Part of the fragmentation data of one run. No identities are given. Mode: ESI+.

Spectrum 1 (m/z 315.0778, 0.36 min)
peak_mz & INTENSITY \\
169.033 & 100 \\
152.007 & 83 \\
149.060 & 24 \\
246.956 & 5 \\
105.033 & 5 \\
83.022 & 3 \\
204.933 & 3 \\
247.939 & 2 \\
140.144 & 2 \\
264.966 & 2 \\

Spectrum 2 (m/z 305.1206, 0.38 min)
peak_mz & INTENSITY \\
305.121 & 100 \\
273.095 & 97 \\
169.033 & 10 \\
152.007 & 8 \\
90.977 & 7 \\
253.880 & 7 \\
159.028 & 4 \\
263.906 & 3 \\
260.988 & 3 \\
288.136 & 3 \\
273.978 & 3 \\

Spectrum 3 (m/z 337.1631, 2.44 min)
peak_mz & INTENSITY \\
337.162 & 100 \\
279.120 & 26 \\
235.131 & 17 \\
125.021 & 6 \\
177.089 & 5 \\
247.130 & 4 \\
123.042 & 4 \\
198.045 & 2 \\
139.045 & 2 \\

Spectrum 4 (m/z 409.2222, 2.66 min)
peak_mz & INTENSITY \\
409.223 & 100 \\
237.110 & 86 \\
179.068 & 46 \\
351.179 & 26 \\
195.099 & 14 \\
293.138 & 8 \\
391.209 & 7 \\
123.042 & 7 \\
309.168 & 5 \\
301.049 & 4 \\
137.058 & 3 \\
280.766 & 3 \\
126.857 & 3 \\

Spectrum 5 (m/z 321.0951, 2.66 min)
peak_mz & INTENSITY \\
321.095 & 100 \\
265.048 & 2 \\
303.163 & 2 \\
101.059 & 2 \\
96.084 & 2 \\

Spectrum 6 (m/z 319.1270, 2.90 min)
peak_mz & INTENSITY \\
302.093 & 100 \\
273.124 & 49 \\
301.118 & 34 \\
192.102 & 13 \\
259.107 & 10 \\
174.092 & 10 \\
255.113 & 9 \\
230.118 & 8 \\
100.039 & 7 \\
219.113 & 7 \\
276.113 & 7 \\
191.118 & 7 \\
258.114 & 5 \\
273.095 & 4 \\
245.127 & 4 \\
260.091 & 4 \\
274.098 & 4 \\
207.785 & 4 \\
102.866 & 3 \\

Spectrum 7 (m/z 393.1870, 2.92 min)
peak_mz & INTENSITY \\
393.186 & 100 \\
247.130 & 18 \\
177.087 & 6 \\
207.098 & 6 \\
140.068 & 5 \\
187.057 & 5 \\
163.073 & 4 \\
239.124 & 2 \\
225.109 & 2 \\
389.797 & 2 \\
85.065 & 2 \\
127.830 & 2 \\
193.966 & 2 \\

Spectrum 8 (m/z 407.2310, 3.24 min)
peak_mz & INTENSITY \\
177.088 & 100 \\
207.099 & 78 \\
163.073 & 40 \\
283.151 & 28 \\
269.136 & 24 \\
239.125 & 10 \\
253.142 & 9 \\
301.162 & 6 \\
389.231 & 5 \\
247.130 & 4 \\
242.248 & 3 \\
289.095 & 3 \\
225.110 & 3 \\
232.958 & 3 \\
180.227 & 2 \\
230.842 & 2 \\

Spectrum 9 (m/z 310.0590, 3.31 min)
peak_mz & INTENSITY \\
121.028 & 100 \\
310.059 & 77 \\
172.039 & 31 \\
292.060 & 21 \\
216.138 & 3 \\
216.030 & 2 \\
94.065 & 2 \\

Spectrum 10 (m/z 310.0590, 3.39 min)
peak_mz & INTENSITY \\
310.059 & 100 \\
121.029 & 16 \\
292.060 & 12 \\
146.024 & 7 \\
172.040 & 6 \\
264.064 & 5 \\
286.930 & 3 \\
304.360 & 2 \\

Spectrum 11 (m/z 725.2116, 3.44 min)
peak_mz & INTENSITY \\
159.042 & 100 \\
237.040 & 64 \\
374.100 & 47 \\
222.017 & 40 \\
238.048 & 16 \\
237.062 & 8 \\
404.283 & 6 \\
137.060 & 6 \\
267.770 & 5 \\
698.160 & 5 \\
284.111 & 5 \\
154.004 & 5 \\
76.078 & 4 \\

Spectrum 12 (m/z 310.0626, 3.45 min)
peak_mz & INTENSITY \\
292.061 & 100 \\
146.024 & 81 \\
264.066 & 63 \\
310.059 & 32 \\
266.081 & 6 \\
248.071 & 6 \\
121.028 & 4 \\

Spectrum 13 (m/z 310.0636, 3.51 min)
peak_mz & INTENSITY \\
292.061 & 100 \\
146.024 & 75 \\
264.066 & 59 \\
310.059 & 37 \\
248.071 & 7 \\
266.081 & 6 \\

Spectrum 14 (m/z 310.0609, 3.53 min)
peak_mz & INTENSITY \\
292.061 & 100 \\
146.024 & 66 \\
264.066 & 64 \\
310.059 & 44 \\
266.081 & 8 \\
121.028 & 5 \\
248.070 & 4 \\
144.045 & 3 \\
107.117 & 2 \\
193.043 & 2 \\
85.868 & 2 \\

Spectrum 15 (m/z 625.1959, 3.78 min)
peak_mz & INTENSITY \\
137.060 & 100 \\
471.134 & 38 \\
457.119 & 29 \\
429.122 & 17 \\
428.117 & 13 \\
456.111 & 10 \\
373.134 & 8 \\
411.113 & 7 \\
308.068 & 7 \\
290.082 & 7 \\
401.128 & 6 \\
305.105 & 5 \\
351.087 & 5 \\
387.113 & 4 \\
304.097 & 4 \\
121.029 & 4 \\
533.149 & 4 \\
489.144 & 3 \\
121.065 & 3 \\
400.121 & 3 \\
273.079 & 2 \\
325.106 & 2 \\
291.084 & 2 \\
427.106 & 2 \\
430.129 & 2 \\
107.050 & 2 \\

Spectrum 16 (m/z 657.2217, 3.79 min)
peak_mz & INTENSITY \\
137.060 & 100 \\
385.119 & 15 \\
399.134 & 14 \\
367.109 & 13 \\
457.118 & 11 \\
339.114 & 10 \\
489.144 & 8 \\
471.132 & 6 \\
144.045 & 6 \\
401.128 & 6 \\
429.122 & 5 \\
324.091 & 4 \\
439.106 & 4 \\
446.130 & 4 \\
312.063 & 4 \\
160.075 & 3 \\
304.097 & 3 \\
138.064 & 3 \\
299.906 & 3 \\

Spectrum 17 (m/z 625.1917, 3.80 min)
peak_mz & INTENSITY \\
137.060 & 100 \\
471.135 & 64 \\
457.119 & 24 \\
351.086 & 24 \\
308.068 & 19 \\
456.111 & 17 \\
429.123 & 13 \\
428.112 & 13 \\
121.065 & 10 \\
411.113 & 8 \\
369.125 & 8 \\
290.081 & 7 \\
401.129 & 7 \\
354.101 & 7 \\
488.174 & 6 \\
175.039 & 5 \\
325.109 & 5 \\
427.109 & 5 \\
400.121 & 4 \\
372.128 & 4 \\
273.080 & 4 \\
412.117 & 4 \\
91.903 & 4 \\
307.095 & 4 \\
149.060 & 3 \\
305.105 & 3 \\
439.108 & 3 \\
121.028 & 3 \\

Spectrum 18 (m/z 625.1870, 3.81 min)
peak_mz & INTENSITY \\
137.060 & 100 \\
471.135 & 52 \\
457.119 & 28 \\
428.112 & 18 \\
429.123 & 16 \\
351.087 & 13 \\
456.109 & 12 \\
308.067 & 12 \\
369.124 & 10 \\
401.129 & 8 \\
354.100 & 7 \\
411.112 & 7 \\
121.065 & 6 \\
373.132 & 6 \\
400.120 & 5 \\
488.171 & 5 \\
121.028 & 4 \\
290.082 & 4 \\
439.107 & 4 \\
387.116 & 4 \\
305.105 & 4 \\
325.106 & 3 \\
533.153 & 3 \\
144.045 & 3 \\
93.070 & 2 \\

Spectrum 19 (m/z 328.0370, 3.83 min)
peak_mz & INTENSITY \\
287.173 & 100 \\
328.035 & 10 \\
101.129 & 4 \\

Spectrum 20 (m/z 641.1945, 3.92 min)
peak_mz & INTENSITY \\
137.060 & 100 \\
359.104 & 33 \\
315.111 & 10 \\
389.130 & 9 \\
240.067 & 7 \\
449.150 & 6 \\
505.140 & 5 \\
120.045 & 5 \\
121.028 & 5 \\
300.088 & 5 \\
461.149 & 4 \\
138.063 & 4 \\
614.336 & 4 \\
621.115 & 4 \\
487.133 & 4 \\
513.234 & 4 \\
329.998 & 3 \\
146.023 & 3 \\
137.875 & 3 \\

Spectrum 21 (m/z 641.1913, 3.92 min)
peak_mz & INTENSITY \\
137.060 & 100 \\
359.102 & 34 \\
389.130 & 17 \\
449.150 & 12 \\
505.144 & 10 \\
121.028 & 8 \\
344.082 & 6 \\
446.095 & 5 \\
315.114 & 5 \\
300.089 & 5 \\
417.129 & 5 \\
290.082 & 4 \\
487.124 & 4 \\
381.007 & 4 \\
219.102 & 4 \\
81.070 & 4 \\
338.010 & 4 \\
250.032 & 4 \\
186.875 & 4 \\
184.911 & 3 \\

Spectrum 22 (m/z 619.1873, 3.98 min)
peak_mz & INTENSITY \\
390.112 & 100 \\
137.060 & 71 \\
619.187 & 70 \\
170.060 & 67 \\
415.145 & 46 \\
450.132 & 43 \\
205.050 & 32 \\
314.081 & 19 \\
418.108 & 13 \\
272.071 & 6 \\
559.165 & 6 \\
362.119 & 5 \\
411.844 & 4 \\
587.162 & 4 \\
245.887 & 4 \\

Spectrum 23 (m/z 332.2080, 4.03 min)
peak_mz & INTENSITY \\
149.060 & 100 \\
113.060 & 21 \\
114.063 & 18 \\
105.033 & 8 \\
270.705 & 3 \\
164.091 & 3 \\
203.832 & 3 \\
84.101 & 2 \\

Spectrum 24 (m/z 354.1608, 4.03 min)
peak_mz & INTENSITY \\
354.161 & 100 \\
313.067 & 97 \\
312.063 & 12 \\
307.084 & 11 \\
293.068 & 9 \\
150.077 & 6 \\
275.058 & 3 \\
322.110 & 3 \\

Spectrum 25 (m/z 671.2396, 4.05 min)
peak_mz & INTENSITY \\
137.060 & 100 \\
399.134 & 76 \\
471.134 & 43 \\
367.108 & 30 \\
339.113 & 28 \\
369.124 & 14 \\
324.089 & 12 \\
428.110 & 10 \\
354.101 & 9 \\
456.111 & 7 \\
308.094 & 4 \\
413.129 & 4 \\
160.076 & 3 \\
304.097 & 3 \\
535.188 & 3 \\
503.161 & 3 \\
398.127 & 3 \\
335.081 & 3 \\
427.108 & 2 \\
311.119 & 2 \\
307.087 & 2 \\

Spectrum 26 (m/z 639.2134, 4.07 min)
peak_mz & INTENSITY \\
471.134 & 100 \\
137.060 & 48 \\
428.112 & 30 \\
369.124 & 24 \\
456.110 & 17 \\
354.100 & 17 \\
427.107 & 7 \\
411.114 & 6 \\
304.097 & 6 \\
413.129 & 5 \\
400.120 & 5 \\
367.108 & 4 \\
372.124 & 3 \\
439.107 & 3 \\
503.164 & 3 \\
339.114 & 3 \\
399.114 & 3 \\
443.139 & 3 \\
273.079 & 2 \\

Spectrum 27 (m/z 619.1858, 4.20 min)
peak_mz & INTENSITY \\
390.113 & 100 \\
619.185 & 73 \\
170.060 & 68 \\
137.060 & 65 \\
415.145 & 43 \\
450.132 & 32 \\
205.050 & 28 \\
314.084 & 19 \\
418.108 & 13 \\
362.121 & 8 \\
385.135 & 5 \\
453.708 & 5 \\
489.969 & 5 \\
568.354 & 4 \\
342.733 & 4 \\
325.318 & 4 \\
91.904 & 4 \\
265.944 & 4 \\
304.097 & 4 \\
104.102 & 4 \\
97.103 & 3 \\

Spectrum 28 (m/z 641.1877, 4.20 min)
peak_mz & INTENSITY \\
137.060 & 100 \\
417.124 & 24 \\
445.117 & 17 \\
389.130 & 8 \\
138.063 & 7 \\
505.143 & 4 \\
360.240 & 4 \\
314.081 & 4 \\
217.123 & 4 \\
166.831 & 3 \\
140.052 & 3 \\

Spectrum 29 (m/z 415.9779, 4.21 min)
peak_mz & INTENSITY \\
415.978 & 100 \\
261.079 & 27 \\
233.084 & 18 \\
288.066 & 14 \\
260.071 & 10 \\
168.044 & 9 \\
289.073 & 4 \\
246.926 & 3 \\
397.967 & 3 \\
204.081 & 2 \\
205.089 & 2 \\
232.078 & 2 \\
220.076 & 2 \\
144.044 & 1 \\
387.983 & 1 \\
119.086 & 1 \\
243.068 & 1 \\
272.070 & 1 \\
201.083 & 1 \\
219.227 & 1 \\
112.142 & 1 \\
363.836 & 1 \\
262.151 & 1 \\
120.089 & 1 \\
91.903 & 1 \\
141.070 & 1 \\
336.841 & 1 \\
209.907 & 1 \\

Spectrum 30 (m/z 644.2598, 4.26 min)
peak_mz & INTENSITY \\
571.166 & 100 \\
644.255 & 80 \\
427.143 & 17 \\
616.263 & 15 \\
541.152 & 11 \\
399.149 & 10 \\
86.097 & 6 \\
531.168 & 6 \\
515.174 & 5 \\
573.179 & 4 \\
274.086 & 4 \\
446.118 & 4 \\
543.166 & 4 \\
244.129 & 3 \\
267.856 & 3 \\
126.092 & 3 \\
93.983 & 3 \\
83.996 & 3 \\

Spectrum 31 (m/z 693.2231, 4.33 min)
peak_mz & INTENSITY \\
358.106 & 100 \\
389.123 & 57 \\
388.116 & 39 \\
326.079 & 31 \\
159.042 & 30 \\
237.040 & 24 \\
374.100 & 19 \\
312.063 & 14 \\
252.063 & 13 \\
389.054 & 7 \\
404.078 & 6 \\
222.017 & 6 \\
541.134 & 6 \\
236.032 & 5 \\
91.904 & 4 \\
556.161 & 4 \\
238.046 & 4 \\
328.093 & 4 \\
390.128 & 4 \\
239.025 & 3 \\
596.741 & 3 \\
123.964 & 3 \\
623.851 & 3 \\
76.936 & 2 \\

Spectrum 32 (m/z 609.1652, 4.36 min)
peak_mz & INTENSITY \\
137.060 & 100 \\
417.124 & 47 \\
389.128 & 28 \\
416.116 & 16 \\
361.134 & 11 \\
121.029 & 10 \\
388.122 & 7 \\
387.114 & 6 \\
371.119 & 6 \\
295.086 & 5 \\
549.142 & 4 \\
372.126 & 4 \\
449.126 & 4 \\
521.150 & 3 \\
165.055 & 3 \\
359.120 & 3 \\
399.113 & 3 \\
401.128 & 3 \\
441.127 & 3 \\
429.123 & 3 \\
343.124 & 2 \\
107.049 & 2 \\
415.108 & 2 \\

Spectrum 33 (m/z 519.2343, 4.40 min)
peak_mz & INTENSITY \\
519.235 & 100 \\
444.110 & 69 \\
459.136 & 45 \\
443.103 & 16 \\
427.107 & 14 \\
320.091 & 11 \\
399.117 & 7 \\
185.187 & 6 \\
185.006 & 5 \\
84.963 & 4 \\

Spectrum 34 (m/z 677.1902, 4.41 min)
peak_mz & INTENSITY \\
540.129 & 100 \\
677.191 & 75 \\
541.138 & 29 \\
645.162 & 21 \\
525.107 & 14 \\
312.062 & 9 \\
453.118 & 8 \\
518.187 & 7 \\
496.146 & 7 \\
137.839 & 7 \\
488.349 & 6 \\
447.237 & 6 \\
623.497 & 6 \\
346.753 & 6 \\
506.228 & 6 \\
521.482 & 6 \\
544.833 & 6 \\
117.894 & 6 \\
77.961 & 5 \\

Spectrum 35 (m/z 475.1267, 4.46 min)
peak_mz & INTENSITY \\
415.108 & 100 \\
475.129 & 67 \\
447.135 & 30 \\
387.112 & 18 \\
443.102 & 16 \\
416.115 & 8 \\
419.143 & 7 \\
359.117 & 7 \\
432.111 & 6 \\
398.107 & 4 \\
202.050 & 3 \\
91.905 & 2 \\

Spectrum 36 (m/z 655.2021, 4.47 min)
peak_mz & INTENSITY \\
623.182 & 100 \\
137.060 & 90 \\
531.134 & 72 \\
563.160 & 62 \\
503.139 & 55 \\
475.145 & 50 \\
535.163 & 39 \\
431.140 & 35 \\
591.156 & 34 \\
357.125 & 22 \\
476.152 & 21 \\
417.123 & 21 \\
578.180 & 21 \\
121.029 & 20 \\
388.121 & 16 \\
471.135 & 14 \\
550.186 & 13 \\
397.097 & 13 \\
532.140 & 13 \\
477.153 & 13 \\
429.125 & 12 \\
107.049 & 11 \\
341.092 & 10 \\
403.147 & 10 \\
547.161 & 9 \\
383.117 & 9 \\
445.119 & 9 \\
418.133 & 8 \\

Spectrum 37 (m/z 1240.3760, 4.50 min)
peak_mz & INTENSITY \\
312.063 & 100 \\
479.102 & 54 \\
632.188 & 37 \\
313.067 & 35 \\
631.186 & 35 \\
480.105 & 30 \\
494.123 & 16 \\
495.129 & 15 \\
327.087 & 9 \\
599.155 & 8 \\
714.146 & 5 \\
328.095 & 5 \\
452.229 & 5 \\
326.079 & 4 \\
962.383 & 4 \\
1002.273 & 4 \\
345.233 & 4 \\
735.780 & 4 \\
316.278 & 4 \\
580.747 & 4 \\
146.900 & 4 \\

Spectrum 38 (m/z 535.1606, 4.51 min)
peak_mz & INTENSITY \\
507.170 & 100 \\
390.112 & 81 \\
535.167 & 70 \\
413.129 & 70 \\
441.124 & 63 \\
475.128 & 51 \\
417.124 & 49 \\
503.125 & 42 \\
479.179 & 40 \\
389.130 & 39 \\
361.134 & 31 \\
416.116 & 30 \\
385.132 & 30 \\
429.122 & 29 \\
415.109 & 21 \\
443.102 & 18 \\
387.114 & 16 \\
447.134 & 14 \\
412.121 & 12 \\
121.029 & 11 \\
388.122 & 10 \\
371.119 & 10 \\
107.049 & 10 \\
295.086 & 8 \\
395.118 & 8 \\
411.110 & 7 \\
396.127 & 7 \\
454.136 & 6 \\

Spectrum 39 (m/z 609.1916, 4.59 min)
peak_mz & INTENSITY \\
417.124 & 100 \\
137.060 & 72 \\
441.124 & 65 \\
389.129 & 56 \\
473.150 & 48 \\
549.187 & 20 \\
413.128 & 20 \\
361.135 & 18 \\
385.134 & 18 \\
160.076 & 10 \\
490.165 & 10 \\
416.114 & 10 \\
371.119 & 9 \\
545.148 & 7 \\
387.113 & 6 \\
506.163 & 6 \\
295.086 & 5 \\
372.125 & 5 \\
441.181 & 4 \\
165.055 & 4 \\
415.108 & 4 \\
414.137 & 4 \\
430.128 & 4 \\
534.156 & 4 \\
517.153 & 4 \\
489.161 & 4 \\
396.125 & 4 \\
472.139 & 3 \\

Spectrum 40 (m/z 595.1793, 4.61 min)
peak_mz & INTENSITY \\
318.077 & 100 \\
276.066 & 75 \\
234.092 & 44 \\
248.071 & 30 \\
290.081 & 28 \\
294.076 & 26 \\
563.161 & 24 \\
274.087 & 21 \\
535.165 & 20 \\
507.172 & 14 \\
246.092 & 10 \\
250.087 & 9 \\
577.177 & 8 \\
534.157 & 7 \\
505.156 & 7 \\
521.149 & 6 \\
549.169 & 6 \\
121.029 & 6 \\
490.166 & 6 \\
413.130 & 5 \\
517.156 & 5 \\
362.119 & 4 \\
401.128 & 4 \\
519.167 & 4 \\
518.163 & 4 \\
262.088 & 3 \\
385.135 & 3 \\
417.124 & 3 \\

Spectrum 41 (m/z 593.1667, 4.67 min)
peak_mz & INTENSITY \\
546.157 & 100 \\
415.108 & 34 \\
593.171 & 32 \\
533.150 & 27 \\
545.150 & 15 \\
547.165 & 15 \\
561.144 & 13 \\
505.155 & 10 \\
477.160 & 9 \\
529.155 & 7 \\
121.027 & 6 \\
517.154 & 5 \\
506.163 & 5 \\
387.113 & 5 \\
518.164 & 4 \\
478.169 & 4 \\
385.133 & 4 \\
447.135 & 4 \\
147.042 & 2 \\
359.117 & 2 \\
412.121 & 2 \\

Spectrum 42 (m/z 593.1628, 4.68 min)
peak_mz & INTENSITY \\
546.157 & 100 \\
593.171 & 39 \\
415.108 & 32 \\
533.150 & 28 \\
547.166 & 15 \\
545.150 & 14 \\
561.145 & 14 \\
505.155 & 12 \\
477.160 & 10 \\
529.154 & 8 \\
121.028 & 6 \\
517.154 & 5 \\
506.162 & 5 \\
387.113 & 4 \\
385.133 & 4 \\
518.163 & 4 \\
478.168 & 4 \\
147.044 & 3 \\
447.133 & 3 \\
359.118 & 2 \\

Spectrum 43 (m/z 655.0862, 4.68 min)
peak_mz & INTENSITY \\
137.060 & 100 \\
612.068 & 70 \\
431.140 & 64 \\
627.092 & 60 \\
655.089 & 56 \\
623.182 & 46 \\
531.135 & 31 \\
563.160 & 28 \\
503.138 & 26 \\
417.125 & 24 \\
475.145 & 24 \\
519.160 & 22 \\
591.156 & 14 \\
388.121 & 13 \\
596.071 & 12 \\
432.146 & 12 \\
357.123 & 12 \\
624.067 & 11 \\
568.079 & 10 \\
535.166 & 8 \\
121.029 & 8 \\
383.119 & 8 \\
425.091 & 8 \\
403.144 & 8 \\
477.145 & 8 \\
623.072 & 7 \\
611.055 & 7 \\
416.116 & 7 \\

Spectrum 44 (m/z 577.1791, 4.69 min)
peak_mz & INTENSITY \\
534.158 & 100 \\
577.178 & 62 \\
549.182 & 60 \\
501.109 & 56 \\
546.155 & 18 \\
427.111 & 13 \\
411.113 & 13 \\
518.164 & 13 \\
545.148 & 11 \\
490.167 & 8 \\
383.118 & 7 \\
121.029 & 7 \\
439.106 & 6 \\
517.156 & 6 \\
489.161 & 5 \\
533.145 & 5 \\
455.100 & 5 \\
272.071 & 5 \\
505.154 & 4 \\
506.169 & 4 \\
399.114 & 3 \\
163.006 & 3 \\
424.120 & 3 \\
557.329 & 3 \\
380.247 & 3 \\
182.020 & 3 \\
438.098 & 3 \\
518.231 & 3 \\

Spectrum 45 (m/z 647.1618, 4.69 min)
peak_mz & INTENSITY \\
312.063 & 100 \\
328.041 & 58 \\
326.079 & 15 \\
343.064 & 11 \\
327.087 & 8 \\
569.150 & 2 \\
344.071 & 2 \\

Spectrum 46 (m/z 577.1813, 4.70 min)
peak_mz & INTENSITY \\
534.157 & 100 \\
549.181 & 66 \\
577.176 & 64 \\
501.107 & 60 \\
427.108 & 15 \\
490.168 & 14 \\
411.114 & 12 \\
546.156 & 11 \\
518.165 & 9 \\
517.154 & 8 \\
545.152 & 7 \\
383.116 & 6 \\
439.109 & 6 \\
529.148 & 6 \\
437.255 & 5 \\
259.787 & 5 \\
299.695 & 5 \\
179.983 & 4 \\
75.996 & 4 \\
99.038 & 4 \\

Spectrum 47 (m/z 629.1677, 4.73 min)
peak_mz & INTENSITY \\
493.116 & 100 \\
477.084 & 38 \\
492.109 & 33 \\
159.042 & 24 \\
478.095 & 20 \\
629.167 & 15 \\
137.060 & 13 \\
234.093 & 10 \\
340.135 & 6 \\
368.131 & 6 \\
575.223 & 5 \\
514.673 & 5 \\
422.103 & 5 \\
264.137 & 5 \\
462.964 & 5 \\
450.096 & 4 \\
179.835 & 4 \\

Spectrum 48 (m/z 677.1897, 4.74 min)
peak_mz & INTENSITY \\
453.121 & 100 \\
219.063 & 29 \\
540.129 & 26 \\
677.190 & 25 \\
541.138 & 23 \\
546.158 & 12 \\
526.115 & 8 \\
439.109 & 7 \\
645.162 & 6 \\
247.059 & 4 \\
497.111 & 4 \\
137.059 & 3 \\
494.148 & 3 \\
471.134 & 2 \\
525.103 & 2 \\
615.152 & 2 \\

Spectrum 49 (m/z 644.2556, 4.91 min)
peak_mz & INTENSITY \\
644.254 & 100 \\
615.217 & 60 \\
545.188 & 21 \\
616.257 & 8 \\
515.174 & 7 \\
601.206 & 7 \\
218.219 & 5 \\
111.845 & 5 \\
104.996 & 5 \\
147.851 & 5 \\
222.037 & 4 \\
118.986 & 4 \\

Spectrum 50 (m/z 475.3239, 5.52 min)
peak_mz & INTENSITY \\
177.088 & 100 \\
207.099 & 31 \\
253.141 & 13 \\
325.198 & 10 \\
193.120 & 8 \\
371.240 & 7 \\
223.130 & 5 \\
295.189 & 5 \\
283.151 & 5 \\
329.195 & 4 \\

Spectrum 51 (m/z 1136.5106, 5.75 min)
peak_mz & INTENSITY \\
155.070 & 100 \\
241.108 & 14 \\
327.144 & 13 \\
259.120 & 5 \\
173.082 & 4 \\
891.122 & 4 \\
345.157 & 4 \\
1119.078 & 4 \\
125.030 & 3 \\
352.093 & 3 \\

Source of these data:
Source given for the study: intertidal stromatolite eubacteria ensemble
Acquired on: Q Exactive
Preparation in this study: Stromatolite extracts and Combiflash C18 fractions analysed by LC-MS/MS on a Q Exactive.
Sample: setting: intertidal pool
Dataset: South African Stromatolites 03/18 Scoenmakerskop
